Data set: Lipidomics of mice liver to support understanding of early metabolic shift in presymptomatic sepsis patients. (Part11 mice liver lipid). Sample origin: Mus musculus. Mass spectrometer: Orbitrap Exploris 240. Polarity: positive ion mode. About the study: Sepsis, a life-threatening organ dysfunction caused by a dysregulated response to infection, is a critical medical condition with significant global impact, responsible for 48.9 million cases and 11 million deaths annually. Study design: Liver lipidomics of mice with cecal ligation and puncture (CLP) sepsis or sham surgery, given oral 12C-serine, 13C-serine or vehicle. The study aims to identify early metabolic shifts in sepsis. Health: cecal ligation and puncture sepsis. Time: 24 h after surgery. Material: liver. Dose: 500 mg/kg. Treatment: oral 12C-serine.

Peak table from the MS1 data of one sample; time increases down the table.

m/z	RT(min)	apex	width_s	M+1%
654.579	13.58	2.3e5	3	-
836.167	13.59	8.5e5	3	-
688.587	13.59	8.4e5	4	38
780.591	13.59	7.4e5	4	52
965.623	13.59	4.6e5	5	63
1056.616	13.59	3.9e5	2	-
866.653	13.59	3.8e5	3	-
825.663	13.59	3.6e5	3	-
965.784	13.59	3.1e5	12	-
978.760	13.59	2.9e5	20	-
840.119	13.59	2.7e5	3	-
702.413	13.59	2.6e5	15	-
876.684	13.59	2.2e5	3	-
897.634	13.61	9.8e5	4	52
1175.358	13.61	7.5e5	3	71
1174.354	13.61	6.0e5	3	-
426.320	13.61	5.9e5	4	44
893.624	13.61	5.8e5	5	-
1188.359	13.61	5.5e5	3	85
894.627	13.61	5.4e5	5	-
895.627	13.61	5.2e5	4	-
971.642	13.61	5.1e5	5	-
951.637	13.61	4.9e5	4	-
920.642	13.61	4.2e5	4	-
652.551	13.61	3.6e5	3	-
760.585	13.61	2.7e5	20	-
227.450	13.61	2.6e5	5	-
658.510	13.61	2.5e5	6	-
203.423	13.61	2.1e5	3	-
327.201	13.61	1.7e5	9	-
822.658	13.62	1.1e6	3	107
1202.387	13.62	1.0e6	3	105
203.086	13.62	7.9e5	5	-
819.650	13.62	4.9e5	3	-
413.312	13.62	3.7e5	5	-
800.653	13.62	3.7e5	5	61
832.657	13.62	3.4e5	3	105
839.629	13.62	3.3e5	9	-
768.562	13.62	3.3e5	6	-
602.447	13.62	2.1e5	5	-
